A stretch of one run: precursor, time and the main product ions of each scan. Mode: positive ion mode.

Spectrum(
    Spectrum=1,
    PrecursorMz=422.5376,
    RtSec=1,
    peaks={112.991: 195, 131.001: 1000, 149.011: 332, 167.024: 314}
)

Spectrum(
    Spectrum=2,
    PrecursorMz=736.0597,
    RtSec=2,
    peaks={115.036: 240, 131.001: 171, 149.012: 57, 377.017: 150, 386.025: 43, 539.997: 31, 602.024: 54, 622.032: 442, 623.034: 35, 623.055: 41, 644.011: 1000, 645.014: 120}
)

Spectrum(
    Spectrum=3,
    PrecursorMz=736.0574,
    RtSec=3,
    peaks={98.975: 26, 115.038: 232, 131.002: 106, 149.010: 76, 167.022: 44, 377.014: 155, 386.022: 45, 602.022: 60, 622.027: 397, 623.030: 56, 644.013: 1000, 645.017: 98, 646.011: 26}
)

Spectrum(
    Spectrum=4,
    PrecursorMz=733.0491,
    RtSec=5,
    peaks={115.037: 173, 131.003: 230, 149.012: 71, 167.024: 65, 377.011: 196, 602.026: 42, 622.031: 572, 623.017: 71, 644.009: 1000, 645.018: 80}
)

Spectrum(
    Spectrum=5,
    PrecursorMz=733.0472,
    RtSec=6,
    peaks={112.989: 53, 115.037: 110, 131.001: 130, 149.013: 173, 377.021: 64, 386.021: 26, 540.016: 34, 602.024: 31, 603.027: 29, 622.029: 502, 623.033: 76, 644.010: 1000, 645.021: 84}
)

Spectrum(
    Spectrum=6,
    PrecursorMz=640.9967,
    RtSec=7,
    peaks={602.018: 1000}
)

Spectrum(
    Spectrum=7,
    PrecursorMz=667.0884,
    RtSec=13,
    peaks={106.950: 39, 122.924: 51, 158.965: 43, 174.941: 48, 190.913: 38, 194.935: 37, 200.952: 86, 216.925: 60, 218.926: 26, 219.085: 26, 226.952: 231, 242.926: 231, 258.899: 164, 260.895: 26, 262.922: 69, 288.922: 26, 326.892: 24, 330.900: 21, 336.928: 40, 354.899: 21, 362.928: 29, 378.897: 29, 394.878: 53, 430.909: 23, 477.992: 38, 540.009: 67, 622.031: 1000, 623.031: 146}
)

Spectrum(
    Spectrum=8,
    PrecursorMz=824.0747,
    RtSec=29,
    peaks={176.073: 54, 199.092: 104, 200.096: 53, 201.073: 62, 203.052: 1000, 204.054: 61, 622.029: 106, 644.013: 522, 645.018: 118}
)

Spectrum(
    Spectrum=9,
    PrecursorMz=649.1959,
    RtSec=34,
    peaks={509.139: 39, 622.024: 24, 649.196: 1000}
)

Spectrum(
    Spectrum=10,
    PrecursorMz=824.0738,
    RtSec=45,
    peaks={135.000: 52, 203.053: 1000, 204.060: 160, 206.080: 56, 207.065: 73, 622.033: 85, 644.013: 539, 645.011: 103}
)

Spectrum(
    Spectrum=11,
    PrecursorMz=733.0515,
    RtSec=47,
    peaks={115.036: 98, 131.002: 305, 149.013: 80, 377.018: 155, 386.027: 48, 556.955: 42, 622.027: 408, 623.028: 70, 644.010: 1000, 645.017: 101}
)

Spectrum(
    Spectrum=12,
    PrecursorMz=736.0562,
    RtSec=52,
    peaks={115.035: 114, 131.003: 179, 149.013: 67, 167.024: 48, 377.017: 66, 386.020: 36, 622.027: 503, 623.022: 68, 644.010: 1000, 645.014: 190}
)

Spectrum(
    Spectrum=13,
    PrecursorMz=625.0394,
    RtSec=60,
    peaks={393.971: 27, 455.989: 21, 475.995: 25, 477.991: 42, 540.006: 118, 558.018: 39, 622.029: 1000, 623.031: 174}
)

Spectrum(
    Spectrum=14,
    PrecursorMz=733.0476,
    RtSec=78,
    peaks={112.991: 83, 115.036: 141, 131.002: 300, 149.012: 145, 167.022: 60, 223.050: 43, 377.016: 109, 602.022: 70, 622.030: 465, 623.038: 81, 644.010: 1000, 645.018: 133}
)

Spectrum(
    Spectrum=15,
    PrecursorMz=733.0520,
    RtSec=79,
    peaks={115.036: 144, 131.003: 242, 134.999: 40, 149.014: 57, 377.017: 94, 602.019: 61, 622.034: 374, 623.031: 95, 641.512: 29, 644.008: 1000, 645.013: 145}
)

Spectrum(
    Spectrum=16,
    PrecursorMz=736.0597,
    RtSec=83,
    peaks={115.039: 49, 131.001: 251, 149.012: 106, 167.025: 35, 377.020: 70, 602.029: 34, 622.030: 472, 623.035: 101, 641.003: 33, 644.011: 1000, 645.012: 161, 646.022: 26}
)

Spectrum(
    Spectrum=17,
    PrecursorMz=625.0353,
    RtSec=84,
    peaks={393.970: 24, 455.987: 20, 475.994: 23, 477.989: 45, 540.006: 120, 558.016: 35, 622.029: 1000, 623.031: 177}
)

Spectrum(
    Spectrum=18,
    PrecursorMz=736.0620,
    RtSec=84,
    peaks={115.036: 137, 131.001: 166, 149.011: 59, 377.020: 114, 602.023: 57, 622.029: 351, 623.032: 47, 644.011: 1000, 645.015: 117}
)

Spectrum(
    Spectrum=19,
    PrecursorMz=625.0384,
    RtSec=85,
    peaks={393.971: 26, 455.987: 23, 475.994: 24, 477.989: 38, 540.006: 119, 558.017: 35, 622.029: 1000, 623.032: 174}
)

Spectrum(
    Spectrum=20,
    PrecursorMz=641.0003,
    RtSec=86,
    peaks={602.031: 1000, 603.028: 303, 622.033: 307}
)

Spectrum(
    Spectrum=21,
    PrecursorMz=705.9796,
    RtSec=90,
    peaks={602.022: 209, 603.033: 48, 622.028: 83, 644.010: 1000, 645.012: 155, 685.986: 76, 705.979: 292}
)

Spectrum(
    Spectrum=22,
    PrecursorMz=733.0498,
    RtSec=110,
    peaks={115.036: 177, 131.002: 331, 149.012: 192, 167.017: 41, 377.012: 131, 602.024: 45, 622.031: 535, 623.036: 67, 644.008: 1000, 645.021: 85}
)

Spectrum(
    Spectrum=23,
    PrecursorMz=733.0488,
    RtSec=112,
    peaks={115.038: 217, 131.001: 314, 149.012: 170, 167.023: 50, 377.014: 136, 386.026: 76, 602.021: 46, 602.050: 63, 622.029: 609, 623.041: 86, 644.012: 1000, 645.009: 152}
)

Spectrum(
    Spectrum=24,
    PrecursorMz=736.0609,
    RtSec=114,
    peaks={115.037: 106, 131.001: 252, 149.011: 73, 377.017: 63, 602.011: 62, 622.027: 459, 623.023: 38, 644.010: 1000, 645.014: 158}
)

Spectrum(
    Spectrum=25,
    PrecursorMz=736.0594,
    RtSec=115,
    peaks={112.988: 23, 115.036: 71, 131.001: 196, 149.011: 82, 377.015: 126, 602.027: 50, 622.029: 270, 623.031: 49, 644.010: 1000, 645.014: 136}
)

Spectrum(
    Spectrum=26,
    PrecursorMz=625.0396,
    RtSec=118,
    peaks={393.970: 23, 455.988: 22, 475.995: 25, 477.990: 43, 540.006: 113, 558.017: 37, 622.029: 1000, 623.032: 175}
)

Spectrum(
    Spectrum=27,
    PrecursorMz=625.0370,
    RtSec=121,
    peaks={393.970: 23, 455.988: 21, 475.994: 21, 477.989: 39, 540.006: 110, 558.017: 37, 622.029: 1000, 623.032: 172}
)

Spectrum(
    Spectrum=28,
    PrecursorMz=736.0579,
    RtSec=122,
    peaks={115.037: 109, 131.002: 208, 149.013: 93, 328.987: 20, 377.017: 84, 602.036: 37, 622.030: 267, 623.032: 91, 641.008: 24, 644.012: 1000, 645.010: 191}
)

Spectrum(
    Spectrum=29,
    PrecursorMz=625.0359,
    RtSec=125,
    peaks={393.972: 27, 455.988: 23, 475.993: 23, 477.990: 47, 540.006: 114, 558.016: 40, 622.029: 1000, 623.032: 179}
)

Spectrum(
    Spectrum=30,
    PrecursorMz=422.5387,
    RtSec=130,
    peaks={112.989: 247, 131.002: 1000, 149.010: 250, 300.483: 279, 308.489: 200, 318.493: 308}
)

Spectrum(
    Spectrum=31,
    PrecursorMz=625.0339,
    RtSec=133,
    peaks={393.972: 24, 455.989: 21, 475.994: 25, 477.990: 43, 540.007: 116, 558.016: 37, 622.029: 1000, 623.032: 176}
)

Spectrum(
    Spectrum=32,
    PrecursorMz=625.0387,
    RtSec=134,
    peaks={393.971: 25, 455.988: 24, 475.995: 23, 477.990: 43, 540.007: 116, 558.017: 36, 622.029: 1000, 623.032: 183}
)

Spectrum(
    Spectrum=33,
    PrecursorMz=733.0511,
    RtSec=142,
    peaks={98.976: 27, 115.036: 166, 131.001: 202, 149.012: 90, 167.021: 37, 377.015: 105, 386.017: 35, 602.022: 47, 622.027: 358, 623.026: 70, 641.007: 47, 644.011: 1000, 645.013: 107}
)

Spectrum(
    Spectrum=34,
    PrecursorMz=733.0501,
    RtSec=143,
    peaks={112.995: 37, 115.037: 189, 131.001: 253, 149.012: 93, 377.016: 106, 602.022: 96, 622.028: 386, 623.034: 78, 644.010: 1000, 645.011: 144}
)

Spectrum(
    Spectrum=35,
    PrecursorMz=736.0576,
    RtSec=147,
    peaks={115.037: 153, 131.002: 77, 149.014: 72, 377.017: 63, 602.026: 29, 622.029: 264, 623.020: 28, 644.011: 1000, 645.013: 113, 646.009: 26, 697.983: 22}
)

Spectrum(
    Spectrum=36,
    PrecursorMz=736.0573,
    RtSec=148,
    peaks={115.037: 173, 131.002: 145, 135.005: 39, 149.013: 112, 377.011: 86, 386.020: 29, 602.029: 57, 622.028: 334, 623.037: 82, 644.009: 1000, 645.011: 104, 646.012: 45}
)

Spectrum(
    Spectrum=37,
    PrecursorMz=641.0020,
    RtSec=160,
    peaks={602.025: 1000}
)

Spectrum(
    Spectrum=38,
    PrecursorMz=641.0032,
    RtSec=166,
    peaks={602.020: 1000}
)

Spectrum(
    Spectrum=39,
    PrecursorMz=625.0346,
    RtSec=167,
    peaks={393.971: 24, 455.988: 22, 475.994: 23, 477.989: 44, 540.006: 112, 558.016: 37, 622.029: 1000, 623.032: 168}
)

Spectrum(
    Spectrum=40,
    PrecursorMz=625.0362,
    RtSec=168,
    peaks={393.971: 22, 455.987: 20, 475.995: 23, 477.990: 41, 540.007: 116, 558.017: 38, 622.029: 1000, 623.032: 171}
)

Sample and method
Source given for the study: food metagenome
Mass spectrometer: maXis
Preparation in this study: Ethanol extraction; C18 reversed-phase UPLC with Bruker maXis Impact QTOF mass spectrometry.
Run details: material: food; extract: ethanol; method: C18 RP-UPLC, Bruker maXis Impact QTOF
Study: ONR - Human Diet - QTOF
Keywords: food
